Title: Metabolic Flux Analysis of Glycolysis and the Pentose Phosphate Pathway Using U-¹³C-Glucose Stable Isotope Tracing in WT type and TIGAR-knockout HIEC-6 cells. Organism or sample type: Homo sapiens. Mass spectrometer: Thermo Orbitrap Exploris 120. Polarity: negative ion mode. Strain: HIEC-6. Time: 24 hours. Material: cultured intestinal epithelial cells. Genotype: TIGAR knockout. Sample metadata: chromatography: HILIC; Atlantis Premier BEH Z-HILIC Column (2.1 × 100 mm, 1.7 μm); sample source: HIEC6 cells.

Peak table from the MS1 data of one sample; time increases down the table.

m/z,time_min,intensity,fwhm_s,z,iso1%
509.289,0.54,3.7e5,4,1,26
565.362,0.54,3.4e5,4,-,-
129.056,0.54,3.4e5,2,-,-
478.258,0.54,2.8e5,4,-,-
161.936,0.54,2.5e5,27,-,-
273.134,0.54,2.2e5,2,-,-
201.113,0.55,1.0e6,1,-,-
480.273,0.55,7.0e5,4,1,22
125.097,0.55,6.8e5,1,-,-
568.362,0.55,6.2e5,3,1,24
329.233,0.55,3.3e5,3,1,29
600.331,0.55,2.2e5,3,1,28
602.346,0.55,8.5e5,4,1,31
199.134,0.55,6.0e5,3,1,16
73.029,0.55,4.4e5,23,-,-
537.331,0.55,4.2e5,2,1,32
612.261,0.55,2.8e5,2,1,26
530.302,0.55,2.8e5,2,1,25
256.192,0.55,2.6e5,2,-,-
540.367,0.55,2.5e5,2,1,30
353.070,0.55,2.1e5,2,-,-
557.356,0.56,1.2e6,2,1,28
552.331,0.56,1.0e6,2,1,31
464.315,0.56,7.2e5,2,1,35
401.088,0.56,6.1e5,1,1,17
462.299,0.56,5.7e5,2,1,26
187.134,0.56,4.9e5,1,-,-
578.346,0.56,4.3e5,3,1,34
583.370,0.56,4.2e5,3,1,34
600.204,0.56,3.9e5,2,1,34
540.331,0.56,3.3e5,2,1,27
566.346,0.56,2.8e5,2,1,34
502.294,0.56,2.6e5,1,-,-
636.350,0.56,2.4e5,2,1,31
478.294,0.56,2.0e6,2,1,25
526.294,0.56,1.2e6,2,1,26
498.263,0.56,1.1e6,2,1,27
436.283,0.56,1.0e6,2,1,22
172.991,0.56,7.7e5,1,-,-
527.288,0.56,7.4e5,2,1,25
452.278,0.56,6.2e5,2,1,23
365.118,0.56,6.1e5,1,-,-
177.092,0.56,5.3e5,1,-,-
185.118,0.56,5.1e5,2,-,-
277.018,0.56,4.9e5,1,-,-
193.090,0.56,4.8e5,1,-,-
526.314,0.56,4.1e5,2,1,22
481.304,0.56,4.0e5,2,1,17
503.288,0.56,4.0e5,1,1,34
287.140,0.56,3.9e5,1,-,-
483.320,0.56,3.6e5,2,1,24
483.169,0.56,3.4e5,1,-,-
149.061,0.56,2.8e5,1,-,-
100.934,0.56,2.8e5,2,-,-
181.051,0.56,2.7e5,1,-,-
529.303,0.56,2.6e5,2,-,-
173.118,0.56,2.4e5,1,-,-
624.203,0.56,2.3e5,2,1,37
221.082,0.56,2.2e5,1,-,-
349.106,0.56,2.1e5,1,-,-
329.191,0.57,1.8e6,1,1,15
498.289,0.57,1.3e6,2,1,26
285.126,0.57,7.5e5,2,1,15
134.047,0.57,4.7e5,2,-,-
450.263,0.57,2.2e5,2,-,-
166.015,0.57,2.8e5,2,-,-
380.221,0.57,2.2e5,4,-,-
201.026,0.57,2.2e5,46,-,-
333.092,0.58,1.1e6,2,1,18
418.069,0.58,4.7e5,2,-,-
188.039,0.58,4.5e5,1,1,13
171.060,0.58,3.9e5,2,-,-
415.095,0.58,3.8e5,2,1,23
235.974,0.58,1.6e6,5,-,-
171.103,0.58,3.0e5,11,-,-
461.962,0.58,2.1e5,2,-,-
188.039,0.59,5.6e5,2,1,10
158.939,0.60,1.8e6,2,-,-
188.986,0.61,3.3e5,2,-,-
112.986,0.61,1.4e6,3,-,-
195.906,0.62,3.8e5,47,-,-
118.927,0.62,2.9e5,2,-,-
136.892,0.63,1.5e6,3,-,-
171.049,0.64,3.5e5,9,-,-
136.892,0.66,1.5e6,3,-,-
132.900,0.66,2.7e5,2,-,-
135.895,0.66,5.9e5,3,-,-
114.934,0.68,5.5e5,4,-,-
154.947,0.68,2.3e5,17,-,-
158.939,0.69,2.1e6,1,-,-
136.892,0.70,1.4e6,2,-,-
161.914,0.70,4.1e5,11,-,-
223.028,0.71,1.9e6,1,-,-
235.974,0.71,1.3e6,2,-,-
238.913,0.71,5.6e5,48,-,-
118.927,0.71,3.2e5,5,-,-
241.083,0.71,4.0e5,7,1,16
168.989,0.71,8.7e5,4,-,-
141.017,0.72,9.1e5,2,-,-
223.028,0.72,1.9e6,4,-,-
135.895,0.72,6.0e5,4,-,-
304.979,0.72,3.6e5,58,-,-
132.900,0.72,2.8e5,8,-,-
117.929,0.74,1.2e6,17,-,-
144.866,0.74,3.1e5,10,-,-
207.012,0.74,2.8e5,7,1,12
141.017,0.76,8.3e5,2,-,-
118.927,0.76,3.3e5,3,-,-
160.936,0.77,1.4e6,1,-,-
161.914,0.77,3.6e5,7,-,-
144.866,0.77,3.3e5,2,-,-
114.949,0.77,3.2e5,3,-,-
168.989,0.78,8.4e5,2,-,-
223.028,0.79,1.9e6,4,-,-
146.966,0.79,2.8e5,14,-,-
115.076,0.80,2.7e5,5,-,-
141.017,0.80,8.8e5,3,-,-
163.840,0.80,6.7e5,4,-,-
190.859,0.81,2.7e5,14,-,-
73.029,0.81,3.1e5,8,-,-
114.949,0.82,2.8e5,2,-,-
144.866,0.82,3.4e5,9,-,-
235.974,0.83,1.3e6,9,-,-
160.936,0.83,1.4e6,1,-,-
117.929,0.83,1.1e6,2,-,-
111.020,0.83,4.0e5,3,-,-
132.900,0.83,2.2e5,2,-,-
136.892,0.84,1.3e6,4,-,-
141.017,0.84,8.7e5,2,-,-
135.895,0.84,4.8e5,3,-,-
118.927,0.84,2.8e5,4,-,-
154.947,0.84,2.2e5,11,-,-
182.046,0.84,2.2e5,4,1,12
163.840,0.85,6.1e5,5,-,-
371.059,0.85,3.3e5,9,1,22
209.853,0.87,1.1e6,1,-,-
186.847,0.87,6.6e5,2,-,-
233.897,0.88,1.0e6,2,1,4
157.901,0.88,7.9e5,2,-,-
234.855,0.88,7.9e5,2,-,-
211.850,0.88,5.3e5,2,-,-
303.939,0.88,4.4e5,2,1,10
188.844,0.88,3.8e5,2,-,-
213.866,0.88,2.9e5,2,-,-
233.863,0.88,2.1e5,1,-,-
129.056,0.88,2.1e6,7,1,7
135.895,0.89,5.0e5,2,-,-
161.914,0.89,3.4e5,5,-,-
165.078,0.89,2.7e5,5,-,-
118.927,0.90,2.7e5,2,-,-
73.029,0.91,3.2e5,4,-,-
223.028,0.92,1.9e6,7,-,-
136.892,0.92,1.2e6,3,-,-
141.017,0.92,8.5e5,5,-,-
163.840,0.92,5.8e5,5,-,-
135.895,0.92,5.3e5,1,-,-
80.965,0.93,2.2e5,2,-,-
166.051,0.94,7.7e5,1,-,-
135.895,0.94,4.4e5,3,-,-
118.927,0.94,3.0e5,4,-,-
136.892,0.95,1.1e6,2,-,-
158.939,0.97,1.8e6,4,-,-
267.992,0.97,5.7e5,5,1,8
114.934,0.97,5.4e5,15,-,-
249.981,0.97,3.6e5,5,-,-
122.061,0.97,3.3e5,4,1,10
138.056,0.97,2.9e5,4,1,9
166.051,0.97,1.5e6,3,1,7
117.929,0.97,1.1e6,2,-,-
144.866,0.97,2.9e5,2,-,-
119.947,0.98,2.1e5,7,-,-
146.966,0.99,3.9e5,13,-,-
161.914,0.99,3.0e5,4,-,-
163.841,0.99,4.5e5,1,-,-
158.939,1.00,1.7e6,2,-,-
119.947,1.01,2.1e5,4,-,-
141.017,1.02,9.2e5,6,-,-
118.927,1.02,3.0e5,2,-,-
168.989,1.03,8.9e5,2,-,-
163.840,1.04,5.9e5,3,-,-
144.866,1.04,3.4e5,6,-,-
165.837,1.04,6.1e5,30,-,-
135.895,1.04,4.1e5,1,-,-
375.031,1.05,5.6e5,8,-,-
146.863,1.05,2.5e5,28,-,-
167.834,1.05,2.1e5,29,-,-
150.056,1.05,4.7e5,3,-,-
118.927,1.05,2.6e5,2,-,-
101.061,1.06,6.0e5,2,-,-
158.939,1.07,1.9e6,1,-,-
73.029,1.07,3.0e5,3,-,-
223.028,1.08,1.9e6,9,-,-
161.914,1.08,3.1e5,8,-,-
158.939,1.08,1.8e6,2,-,-
136.892,1.08,1.4e6,3,-,-
322.984,1.08,5.6e5,4,1,8
140.080,1.08,4.4e5,4,-,-
559.104,1.08,2.4e5,3,-,-
214.859,1.08,2.1e5,5,-,-
168.989,1.09,9.7e5,5,-,-
